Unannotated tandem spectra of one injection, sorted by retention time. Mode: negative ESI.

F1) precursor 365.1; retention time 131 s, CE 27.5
[275.1 100]
[317.1 32]
[203.1 20]
[305.2 7]
[347.1 5]

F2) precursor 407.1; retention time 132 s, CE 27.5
[203.1 100]

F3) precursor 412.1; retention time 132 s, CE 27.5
[203.0 100]
[208.1 75]
[207.0 24]

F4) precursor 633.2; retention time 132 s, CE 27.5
[429.1 100]
[430.2 31]

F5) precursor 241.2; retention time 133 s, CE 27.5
[197.1 100]
[198.1 9]

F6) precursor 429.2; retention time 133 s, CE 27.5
[225.0 100]
[298.0 28]
[203.0 26]
[226.1 9]
[400.2 9]
[299.1 7]
[365.1 4]
[401.3 4]
[204.1 4]

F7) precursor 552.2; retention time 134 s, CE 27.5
[520.2 100]

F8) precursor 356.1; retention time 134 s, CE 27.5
[194.1 100]

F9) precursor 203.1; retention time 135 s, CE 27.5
[159.0 100]
[116.0 30]
[160.0 15]
[142.0 10]
[186.1 9]
[158.3 6]
[185.1 3]

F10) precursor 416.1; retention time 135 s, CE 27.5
[399.0 100]

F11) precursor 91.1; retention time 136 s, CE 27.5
[90.9 100]
[71.0 7]
[58.9 5]
[88.9 3]

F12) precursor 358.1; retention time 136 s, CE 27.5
[121.9 100]
[195.1 15]
[194.0 7]
[340.2 3]

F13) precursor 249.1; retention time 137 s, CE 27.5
[130.9 100]
[174.1 8]
[113.0 4]

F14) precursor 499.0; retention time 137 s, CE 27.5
[249.1 100]

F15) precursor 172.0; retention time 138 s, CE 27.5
[130.0 100]
[172.1 4]

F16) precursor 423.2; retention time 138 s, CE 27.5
[217.1 100]
[379.1 32]
[218.1 13]
[261.1 6]
[380.3 4]

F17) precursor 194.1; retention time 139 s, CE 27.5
[123.0 100]
[194.0 74]
[134.9 22]
[122.2 9]
[124.0 6]

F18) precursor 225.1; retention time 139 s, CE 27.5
[82.9 100]
[207.1 47]
[143.1 23]
[81.0 14]
[124.9 11]
[181.0 6]
[206.4 5]
[130.1 4]
[84.0 4]
[208.0 4]
[165.0 3]
[144.2 3]

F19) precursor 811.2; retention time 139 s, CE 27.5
[778.9 100]
[787.9 97]
[792.3 71]
[780.1 65]
[800.3 63]
[768.2 51]
[793.1 45]
[748.0 41]
[733.3 40]
[700.8 37]
[766.3 29]
[810.9 27]
[645.4 27]
[794.1 26]
[511.1 24]
[767.1 24]
[788.8 23]
[711.8 21]
[614.4 20]
[538.6 19]
[738.6 18]
[714.6 15]
[785.0 15]
[653.3 14]
[695.1 13]
[666.7 12]
[791.7 11]
[576.2 11]
[769.7 11]
[706.3 11]
[783.1 10]
[775.0 10]
[795.1 10]
[722.3 9]
[635.0 9]
[765.1 9]

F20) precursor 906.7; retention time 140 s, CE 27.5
[776.5 100]
[887.3 56]
[781.9 44]
[867.0 41]
[787.8 35]
[888.3 32]
[788.7 31]
[894.5 31]
[846.4 30]
[794.3 30]
[874.7 28]
[852.0 27]
[697.1 26]
[762.4 25]
[845.7 22]
[705.3 20]
[825.6 20]
[879.1 20]
[883.4 20]
[889.0 19]
[885.8 17]
[874.0 17]
[770.6 14]
[518.4 14]
[862.4 14]
[801.5 13]
[581.3 13]
[743.9 13]
[847.3 12]
[817.0 12]
[863.5 11]
[876.2 11]
[740.2 11]
[591.4 10]
[269.1 10]
[659.2 10]

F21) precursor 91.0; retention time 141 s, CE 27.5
[91.0 100]
[59.0 8]
[70.8 7]
[89.0 4]

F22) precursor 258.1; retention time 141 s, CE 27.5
[199.1 100]
[240.1 31]
[170.1 9]
[212.2 7]
[74.0 5]
[239.1 5]
[178.0 5]
[126.0 4]
[241.0 3]

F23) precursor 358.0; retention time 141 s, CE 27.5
[122.0 100]
[312.9 8]
[340.1 5]
[167.1 4]
[339.0 4]
[314.1 3]

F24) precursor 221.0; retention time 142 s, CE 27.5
[85.0 100]
[177.1 94]
[73.9 82]
[204.2 51]
[203.4 44]
[175.9 43]
[205.3 37]
[137.0 30]
[160.1 23]
[91.0 21]
[178.0 15]
[179.9 12]
[202.2 12]
[162.3 10]
[148.9 10]
[192.9 10]
[83.0 9]
[199.0 8]
[150.2 8]
[134.0 6]
[123.2 6]
[192.1 5]
[163.1 5]
[121.9 4]
[159.1 4]
[206.1 4]
[185.6 4]
[87.1 3]

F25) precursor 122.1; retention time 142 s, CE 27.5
[122.0 100]
[78.1 12]
[77.0 1]

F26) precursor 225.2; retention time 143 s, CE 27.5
[83.0 100]
[207.1 56]
[143.0 21]
[81.0 16]
[125.0 8]
[208.1 6]
[83.9 4]

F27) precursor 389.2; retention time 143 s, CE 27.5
[309.0 100]
[307.1 86]
[233.1 29]
[263.1 28]
[310.1 19]
[308.2 18]
[277.0 17]
[265.1 11]
[289.3 11]
[264.1 5]
[245.1 5]
[200.9 4]
[248.0 4]
[234.1 4]
[373.9 4]

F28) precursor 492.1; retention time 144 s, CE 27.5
[356.1 100]
[330.2 40]
[194.1 28]
[357.2 11]
[331.2 4]

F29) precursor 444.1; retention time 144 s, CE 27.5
[400.2 100]
[427.1 57]
[383.1 29]
[192.0 23]
[283.2 20]
[207.1 15]
[401.4 9]
[428.1 4]
[282.1 4]
[190.0 3]

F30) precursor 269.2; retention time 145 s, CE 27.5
[251.0 100]
[131.0 39]
[225.0 37]
[194.1 12]
[252.1 8]
[207.1 7]
[255.1 6]
[181.2 5]
[113.0 4]
[226.1 4]
[150.2 3]

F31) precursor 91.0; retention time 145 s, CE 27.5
[91.1 100]
[71.0 9]
[59.0 7]
[88.9 3]

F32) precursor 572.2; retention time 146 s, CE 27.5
[513.1 100]

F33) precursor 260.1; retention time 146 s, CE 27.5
[130.9 100]

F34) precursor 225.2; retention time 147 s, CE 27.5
[192.0 100]
[83.0 22]
[193.0 15]
[207.2 14]
[181.0 6]
[143.1 5]
[81.0 4]

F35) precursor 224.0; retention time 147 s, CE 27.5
[192.0 100]

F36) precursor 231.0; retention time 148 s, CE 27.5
[156.0 100]
[74.0 68]
[187.0 6]
[188.2 5]
[157.1 4]

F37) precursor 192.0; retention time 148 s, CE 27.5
[150.0 100]
[192.0 77]
[173.9 32]
[149.4 15]
[121.0 14]
[165.1 8]
[133.0 8]
[151.0 6]
[175.0 3]

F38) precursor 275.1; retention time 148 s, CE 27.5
[127.0 100]
[231.1 17]
[147.0 11]
[109.0 7]
[127.9 4]

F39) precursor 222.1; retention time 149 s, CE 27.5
[160.0 100]
[147.0 61]
[204.1 41]
[86.1 18]
[178.1 8]
[205.0 6]
[73.9 5]
[177.1 5]
[148.2 4]
[161.0 4]
[207.1 3]

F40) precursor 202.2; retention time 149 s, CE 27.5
[158.1 100]
[130.0 24]
[159.0 10]
[114.0 6]
[140.2 6]
[184.1 3]

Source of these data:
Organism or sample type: Rattus norvegicus
Mass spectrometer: Thermo Q Exactive Orbitrap
Material: brain tissue
Method: negative mode, reversed phase C18-PFP
Run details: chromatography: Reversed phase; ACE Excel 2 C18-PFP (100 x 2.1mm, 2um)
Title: Cocaine administration and withdrawal
Accession: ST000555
